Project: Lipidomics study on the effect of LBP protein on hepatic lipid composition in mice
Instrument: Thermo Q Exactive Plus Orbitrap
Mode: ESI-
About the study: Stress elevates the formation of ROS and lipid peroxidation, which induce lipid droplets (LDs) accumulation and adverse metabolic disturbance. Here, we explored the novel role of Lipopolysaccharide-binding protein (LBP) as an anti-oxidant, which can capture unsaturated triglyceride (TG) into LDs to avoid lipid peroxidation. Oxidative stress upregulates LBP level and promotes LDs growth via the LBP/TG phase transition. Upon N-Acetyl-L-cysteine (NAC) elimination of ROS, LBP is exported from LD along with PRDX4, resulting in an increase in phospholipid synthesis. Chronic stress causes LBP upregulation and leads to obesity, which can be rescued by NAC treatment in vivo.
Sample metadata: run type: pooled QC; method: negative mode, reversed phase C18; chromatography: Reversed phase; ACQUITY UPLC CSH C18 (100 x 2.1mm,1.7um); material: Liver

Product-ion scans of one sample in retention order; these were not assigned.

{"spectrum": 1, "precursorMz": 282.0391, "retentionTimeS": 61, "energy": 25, "peaks": [[110.0237,3],[111.0189,13],[111.0270,3],[112.0228,9],[124.0064,68],[135.0302,41],[150.0411,77],[201.0591,13],[214.0482,5],[222.0757,5],[228.0323,3],[244.0652,100],[244.0950,3],[246.0690,4],[282.0380,13]]}

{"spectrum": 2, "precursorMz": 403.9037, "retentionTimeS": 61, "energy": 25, "peaks": [[87.0560,4],[110.0880,4],[115.9196,31],[116.0341,6],[116.9203,22],[124.0064,19],[128.0342,4],[129.0658,27],[141.0663,12],[143.1568,3],[144.9065,4],[145.9627,4],[147.0576,4],[154.1444,4],[157.0366,6],[158.9751,21],[159.9753,30],[160.0604,27],[168.0465,4],[169.0972,23],[172.0436,10],[181.0981,32],[181.9658,4],[183.9624,8],[189.0698,75],[201.1263,6],[242.1190,11],[298.1602,15],[310.1596,5],[328.2026,7],[332.1666,11],[342.1473,4],[354.1497,13],[367.9256,5],[374.1752,100],[386.1776,13]]}

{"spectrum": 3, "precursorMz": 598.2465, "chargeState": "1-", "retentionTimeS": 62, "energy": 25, "peaks": [[115.9196,3],[158.9744,3],[514.2838,100]]}

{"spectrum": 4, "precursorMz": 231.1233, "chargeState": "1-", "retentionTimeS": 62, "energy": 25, "peaks": [[75.0075,6],[157.0360,1],[187.1092,1],[231.1233,100]]}

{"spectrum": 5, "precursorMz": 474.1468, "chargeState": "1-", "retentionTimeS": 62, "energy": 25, "peaks": [[112.9846,5],[124.0065,13],[186.0555,4],[188.9944,3],[189.0699,22],[203.0815,2],[215.0818,13],[243.0610,3],[285.1086,2],[344.1445,2],[366.1480,4],[376.1339,4],[388.1361,4],[390.0575,3],[408.0971,4],[408.1597,100],[420.1595,34],[428.2960,4],[438.1696,9],[474.1483,4]]}

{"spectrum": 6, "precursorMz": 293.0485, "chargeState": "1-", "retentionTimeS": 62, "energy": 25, "peaks": [[112.9846,100],[124.0065,18],[135.0307,2],[144.0295,15],[157.0120,4],[157.0359,7],[220.1471,2],[221.1536,8],[225.0001,6],[236.1051,14]]}

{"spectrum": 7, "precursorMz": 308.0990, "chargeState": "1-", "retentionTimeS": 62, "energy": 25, "peaks": [[87.0076,5],[89.0231,2],[113.0235,2],[114.0549,6],[124.0065,11],[128.0343,100],[146.0336,2],[151.0252,5],[218.0559,3],[248.0596,4],[248.0923,7]]}

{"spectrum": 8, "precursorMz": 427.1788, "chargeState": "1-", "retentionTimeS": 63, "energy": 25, "peaks": [[85.0279,2],[89.0229,2],[112.9844,4],[113.0228,5],[124.0059,6],[140.0709,3],[169.0971,3],[175.0245,2],[186.1239,30],[191.9944,2],[193.0349,2],[200.1411,2],[225.1599,4],[228.9488,3],[242.1873,3],[251.1652,7],[301.2032,1],[351.2774,8],[381.7565,2],[427.1838,100]]}

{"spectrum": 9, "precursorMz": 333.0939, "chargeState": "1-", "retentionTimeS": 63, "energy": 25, "peaks": [[89.0233,100],[110.0238,2],[112.9846,4],[200.0557,5],[243.0619,31],[297.1127,6]]}

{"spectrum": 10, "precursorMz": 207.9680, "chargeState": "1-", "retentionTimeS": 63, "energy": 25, "peaks": [[79.9562,2],[124.0064,100],[139.9839,2]]}

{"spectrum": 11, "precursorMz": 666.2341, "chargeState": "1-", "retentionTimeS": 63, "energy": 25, "peaks": [[112.9845,4],[124.0064,3],[301.2161,3],[498.2882,5],[514.2841,100],[582.2722,9]]}

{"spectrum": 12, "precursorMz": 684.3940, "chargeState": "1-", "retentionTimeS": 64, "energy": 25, "peaks": [[112.9844,2],[124.0062,2],[129.0656,3],[227.1141,4],[228.0940,4],[233.1906,2],[301.2055,3],[340.2255,4],[411.2368,8],[453.2832,11],[484.3179,3],[514.2845,13],[515.2857,2],[516.2870,6],[606.3644,6],[638.3881,100],[663.6845,2]]}

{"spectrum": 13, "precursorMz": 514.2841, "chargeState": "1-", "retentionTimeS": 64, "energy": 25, "peaks": [[128.5672,1],[514.2838,100]]}

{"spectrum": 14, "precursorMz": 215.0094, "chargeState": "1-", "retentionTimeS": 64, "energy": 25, "peaks": [[89.0232,1],[215.0093,100]]}

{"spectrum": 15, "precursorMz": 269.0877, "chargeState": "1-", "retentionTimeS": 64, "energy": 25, "peaks": [[89.0233,100],[119.0340,2]]}

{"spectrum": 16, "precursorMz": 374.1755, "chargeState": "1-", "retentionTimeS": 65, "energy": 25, "peaks": [[84.0080,5],[87.0988,2],[99.0560,4],[124.0062,3],[125.1072,2],[130.0499,7],[135.0312,2],[141.0660,32],[147.0592,8],[169.0975,44],[172.0428,14],[189.0697,98],[201.1243,8],[203.2259,2],[213.0697,5],[221.8584,3],[227.1037,4],[227.8936,6],[243.0608,4],[256.1488,10],[257.1331,5],[268.2025,4],[284.1611,10],[294.1468,3],[298.1593,21],[300.1390,8],[301.2077,3],[326.1722,8],[332.1646,29],[342.1481,6],[374.1751,100]]}

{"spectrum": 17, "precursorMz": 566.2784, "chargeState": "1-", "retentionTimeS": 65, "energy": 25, "peaks": [[124.0064,4],[464.6952,2],[498.2901,100],[498.3750,4],[566.2716,12]]}

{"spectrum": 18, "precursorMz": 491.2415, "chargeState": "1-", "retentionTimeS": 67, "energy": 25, "peaks": [[407.2801,100],[425.2912,2],[445.2383,2],[461.2391,2],[491.2411,67]]}

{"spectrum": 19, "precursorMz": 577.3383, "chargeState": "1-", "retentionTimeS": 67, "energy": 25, "peaks": [[89.0233,100],[110.9362,2],[205.9698,2],[333.3501,3],[493.2432,3]]}

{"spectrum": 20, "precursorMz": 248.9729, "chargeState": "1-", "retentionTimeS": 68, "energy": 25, "peaks": [[112.9846,9],[115.9195,1],[118.0500,1],[124.0063,2],[134.0471,1],[135.0302,2],[163.0616,1],[165.0741,1],[181.0692,2],[189.0567,1],[212.9492,1],[248.9729,100]]}

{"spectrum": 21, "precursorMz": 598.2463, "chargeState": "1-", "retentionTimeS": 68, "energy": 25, "peaks": [[514.2844,100]]}

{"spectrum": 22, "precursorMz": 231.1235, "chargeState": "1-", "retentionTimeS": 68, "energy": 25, "peaks": [[75.0077,6],[89.0231,2],[99.9249,1],[103.0392,1],[115.9194,1],[118.0497,1],[119.0532,2],[148.0422,1],[187.1096,1],[187.9406,1],[231.1234,100]]}

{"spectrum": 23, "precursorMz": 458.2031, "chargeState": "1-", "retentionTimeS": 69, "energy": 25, "peaks": [[89.0231,66],[109.9144,43],[113.9886,48],[167.1071,71],[301.2228,100],[329.1102,44],[389.4779,50],[406.9468,49],[412.1944,62],[418.7325,48]]}

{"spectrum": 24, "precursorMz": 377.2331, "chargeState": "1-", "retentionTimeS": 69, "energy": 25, "peaks": [[75.9026,9],[89.0232,13],[124.0066,12],[153.0915,16],[157.0114,11],[193.1224,21],[233.1544,19],[236.1058,11],[261.1466,10],[308.1260,100]]}

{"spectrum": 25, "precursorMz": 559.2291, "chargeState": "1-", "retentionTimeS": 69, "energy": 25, "peaks": [[97.9142,3],[112.9849,11],[115.9192,4],[134.0917,4],[170.0828,4],[228.1582,9],[301.2275,7],[362.2430,8],[407.2822,13],[475.2674,100]]}

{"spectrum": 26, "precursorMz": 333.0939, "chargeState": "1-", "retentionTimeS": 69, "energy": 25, "peaks": [[89.0233,100],[110.0240,3],[112.9844,9],[200.0551,7],[243.0619,33],[265.1463,8],[271.2073,4],[315.1972,3]]}

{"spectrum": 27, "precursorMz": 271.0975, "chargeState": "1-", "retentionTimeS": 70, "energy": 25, "peaks": [[89.0231,1],[99.9244,1],[107.0128,2],[109.0284,1],[123.0077,1],[124.0063,2],[135.0074,1],[136.0155,4],[203.0826,1],[256.0745,1],[271.0974,100]]}

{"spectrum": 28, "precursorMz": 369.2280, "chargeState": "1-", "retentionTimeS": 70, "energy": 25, "peaks": [[89.0235,5],[101.0235,3],[124.0073,2],[134.0460,12],[135.0301,2],[142.0504,2],[145.0495,6],[148.0426,3],[163.0756,3],[169.0859,15],[195.1024,9],[205.1575,2],[227.9392,4],[285.2073,3],[301.2340,4],[333.2082,5],[351.2185,8],[369.2279,100]]}

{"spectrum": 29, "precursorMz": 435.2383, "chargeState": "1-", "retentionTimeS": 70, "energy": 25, "peaks": [[89.0232,100],[101.0489,11],[112.9844,10],[145.1898,10],[197.8615,11],[267.0745,13],[351.2208,20],[389.2688,43]]}

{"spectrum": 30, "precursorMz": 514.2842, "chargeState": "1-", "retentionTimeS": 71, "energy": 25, "peaks": [[128.5674,1],[514.2838,100]]}

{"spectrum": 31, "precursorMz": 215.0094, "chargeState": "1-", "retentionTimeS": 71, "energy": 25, "peaks": [[214.9600,1],[215.0093,100],[215.1275,1]]}

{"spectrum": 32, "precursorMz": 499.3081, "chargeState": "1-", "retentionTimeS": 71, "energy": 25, "peaks": [[498.9332,2],[499.3044,100],[499.4763,1]]}

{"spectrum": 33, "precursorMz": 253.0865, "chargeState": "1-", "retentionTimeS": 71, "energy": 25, "peaks": [[89.0231,2],[101.0239,2],[124.0063,2],[191.1433,7],[197.2316,2],[200.9223,2],[209.1175,2],[209.1541,29],[235.0744,2],[253.0866,100]]}

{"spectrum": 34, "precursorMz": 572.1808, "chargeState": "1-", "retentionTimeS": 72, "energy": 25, "peaks": [[75.9033,40],[115.9197,55],[124.0067,100],[125.8710,36],[157.1350,40],[301.2072,66],[301.2413,44]]}

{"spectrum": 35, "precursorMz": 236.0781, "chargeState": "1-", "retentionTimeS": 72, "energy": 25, "peaks": [[79.9384,34],[89.0233,2],[103.9192,2],[104.0335,1],[116.0342,1],[116.0529,2],[124.0064,14],[132.0478,26],[164.0712,3],[180.0169,1],[188.1108,13],[192.1149,4],[192.1346,1],[204.1061,2],[217.9548,1],[218.0939,1],[236.0781,100]]}

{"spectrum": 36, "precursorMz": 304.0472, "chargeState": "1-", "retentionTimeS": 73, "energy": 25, "peaks": [[79.9384,36],[99.9245,18],[108.9412,100],[141.9359,13],[148.0217,24],[156.0266,9],[164.0169,11],[215.9730,31],[252.0480,21],[268.0253,73],[287.0192,9],[304.0457,91]]}

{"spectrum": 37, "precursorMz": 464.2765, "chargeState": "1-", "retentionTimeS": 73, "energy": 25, "peaks": [[89.0233,100],[128.9593,9],[141.0659,5],[179.0867,5],[189.0697,13],[358.3517,5]]}

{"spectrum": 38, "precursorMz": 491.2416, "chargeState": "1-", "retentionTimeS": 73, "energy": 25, "peaks": [[407.2802,100],[445.2356,2],[491.2415,55]]}

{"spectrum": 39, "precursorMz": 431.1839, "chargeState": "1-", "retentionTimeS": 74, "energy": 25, "peaks": [[89.0236,45],[119.1095,32],[135.0304,52],[161.0434,38],[187.1092,46],[226.9697,100],[301.2287,68],[340.6924,32],[342.0985,34],[355.1680,47],[385.1754,65]]}

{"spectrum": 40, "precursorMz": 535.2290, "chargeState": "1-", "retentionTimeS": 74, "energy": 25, "peaks": [[89.0232,41],[91.8795,14],[112.9847,36],[115.9197,100],[116.9198,42],[158.9747,67],[159.9754,42],[162.8541,19],[301.2189,40],[489.3124,46]]}
